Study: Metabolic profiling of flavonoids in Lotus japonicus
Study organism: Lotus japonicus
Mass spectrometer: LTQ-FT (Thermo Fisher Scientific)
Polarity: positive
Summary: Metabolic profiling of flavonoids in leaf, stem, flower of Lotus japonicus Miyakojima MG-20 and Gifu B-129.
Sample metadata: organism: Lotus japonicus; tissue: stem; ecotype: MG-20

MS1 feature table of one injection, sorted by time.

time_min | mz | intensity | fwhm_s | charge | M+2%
29.34 | 266.2324 | 3.6e4 | 12 | 1 | -
29.35 | 378.0350 | 5.5e4 | 27 | - | -
29.37 | 249.2058 | 3.6e4 | 5 | 1 | -
29.39 | 277.1389 | 2.2e4 | 7 | - | -
29.40 | 271.1878 | 2.1e4 | 13 | - | -
29.45 | 376.0378 | 5.5e4 | 8 | - | -
29.45 | 365.1549 | 3.3e4 | 4 | - | -
29.45 | 304.6406 | 1.4e4 | 17 | - | -
29.49 | 366.1582 | 3.8e4 | 6 | - | -
29.51 | 307.0919 | 2.0e4 | 7 | - | -
29.54 | 370.1106 | 3.9e4 | 8 | - | -
29.54 | 266.2323 | 3.3e4 | 5 | - | -
29.55 | 818.9118 | 2.6e4 | 4 | - | -
29.56 | 550.8478 | 2.0e4 | 7 | - | -
29.58 | 329.0738 | 1.5e4 | 2 | - | -
29.59 | 249.2059 | 3.9e4 | 7 | - | -
29.59 | 387.2011 | 3.1e4 | 8 | - | -
29.59 | 454.1208 | 1.5e4 | 4 | - | -
29.60 | 903.2873 | 2.7e4 | 8 | - | -
29.60 | 271.1877 | 1.9e4 | 8 | - | -
29.60 | 443.1309 | 1.6e4 | 8 | 2 | -
29.63 | 367.2287 | 1.9e4 | 3 | - | -
29.64 | 1298.9260 | 5.2e4 | 8 | - | -
29.64 | 1300.1269 | 2.2e4 | 9 | - | -
29.64 | 454.1224 | 1.8e4 | 6 | 2 | -
29.64 | 480.9838 | 2.1e4 | 3 | - | -
29.65 | 928.8073 | 6.3e4 | 9 | - | -
29.65 | 1299.7264 | 4.7e4 | 10 | - | -
29.65 | 387.2013 | 1.6e4 | 5 | - | -
29.67 | 1298.7250 | 2.7e4 | 8 | - | -
29.67 | 929.2359 | 1.9e4 | 6 | - | -
29.68 | 928.6645 | 8.3e4 | 10 | - | -
29.68 | 928.0924 | 8.2e4 | 11 | - | -
29.68 | 1139.6503 | 5.6e4 | 242 | - | -
29.68 | 928.9503 | 5.5e4 | 7 | - | -
29.68 | 1299.3263 | 5.4e4 | 10 | 1 | -
29.68 | 927.9494 | 3.9e4 | 10 | - | -
29.68 | 1083.9400 | 2.1e4 | 7 | - | -
29.68 | 927.8057 | 2.1e4 | 4 | - | -
29.68 | 1141.6572 | 1.7e4 | 38 | - | -
29.68 | 541.5542 | 1.3e4 | 8 | - | -
29.69 | 1140.4634 | 2.5e4 | 2 | - | -
29.69 | 379.0380 | 2.2e4 | 3 | - | -
29.69 | 1134.6787 | 1.7e4 | 5 | - | -
29.71 | 1082.4404 | 8.5e4 | 7 | - | -
29.71 | 1083.7709 | 8.5e4 | 3 | - | -
29.71 | 1299.1271 | 5.4e4 | 12 | - | -
29.71 | 936.5235 | 1.8e4 | 6 | - | -
29.72 | 377.0401 | 8.0e4 | 3 | - | -
29.72 | 1299.9238 | 7.0e4 | 7 | - | -
29.72 | 1092.6068 | 4.6e4 | 3 | - | -
29.75 | 378.0349 | 5.0e4 | 7 | - | -
29.75 | 1082.2738 | 2.0e4 | 4 | - | -
29.78 | 609.2686 | 1.7e4 | 6 | - | -
29.79 | 815.9917 | 1.6e4 | 23 | - | -
29.79 | 832.3228 | 6.5e4 | 9 | 1 | -
29.79 | 837.2783 | 2.4e4 | 8 | - | -
29.79 | 635.2332 | 1.7e4 | 7 | - | -
29.80 | 928.4922 | 8.5e4 | 4 | - | -
29.81 | 870.2655 | 5.0e4 | 8 | 1 | -
29.81 | 249.2059 | 3.6e4 | 15 | - | -
29.82 | 892.2469 | 4.2e4 | 8 | 1 | -
29.82 | 562.8431 | 1.7e4 | 74 | - | -
29.82 | 235.1803 | 1.4e4 | 6 | - | -
29.84 | 271.1878 | 2.2e4 | 9 | - | -
29.86 | 377.0417 | 7.5e4 | 3 | - | -
29.86 | 465.1724 | 4.5e4 | 11 | - | -
29.89 | 249.2058 | 3.3e4 | 6 | - | -
29.90 | 1289.7671 | 1.8e4 | 5 | - | -
29.90 | 376.0379 | 5.7e4 | 19 | - | -
29.92 | 1289.4807 | 1.4e4 | 4 | - | -
29.93 | 460.2175 | 4.7e4 | 10 | 1 | -
29.94 | 250.2105 | 4.7e4 | 3 | - | -
29.96 | 1126.6361 | 7.0e4 | 5 | - | -
29.96 | 378.0349 | 5.2e4 | 8 | - | -
29.98 | 829.2391 | 4.7e4 | 9 | - | -
29.98 | 249.2058 | 3.1e4 | 4 | - | -
29.99 | 1289.3351 | 3.6e4 | 4 | - | -
30.00 | 266.2324 | 3.5e4 | 23 | 1 | -
30.00 | 1127.3077 | 2.4e4 | 8 | 1 | -
30.00 | 851.2210 | 1.7e4 | 8 | - | -
30.01 | 378.0349 | 5.2e4 | 10 | - | -
30.01 | 830.2425 | 2.0e4 | 8 | - | -
30.04 | 557.1975 | 4.7e4 | 10 | 1 | -
30.04 | 271.1878 | 2.2e4 | 4 | - | -
30.06 | 249.2058 | 3.7e4 | 8 | - | -
30.07 | 266.2323 | 3.3e4 | 5 | - | -
30.07 | 562.1527 | 1.4e4 | 10 | - | -
30.07 | 235.1803 | 1.4e4 | 10 | - | -
30.08 | 1289.7653 | 2.5e4 | 4 | - | -
30.09 | 476.1760 | 2.5e4 | 9 | - | -
30.11 | 271.1877 | 1.6e4 | 5 | - | -
30.11 | 1128.4219 | 1.4e4 | 5 | - | -
30.11 | 683.2929 | 1.3e4 | 7 | - | -
30.15 | 1101.6543 | 2.1e4 | 6 | - | -
30.15 | 380.0320 | 2.1e4 | 85 | - | -
30.15 | 304.6402 | 1.3e4 | 7 | 2 | -
30.16 | 551.8553 | 1.9e4 | 2 | - | -
30.17 | 376.0378 | 5.2e4 | 7 | - | -
30.20 | 562.3336 | 2.0e4 | 121 | - | -
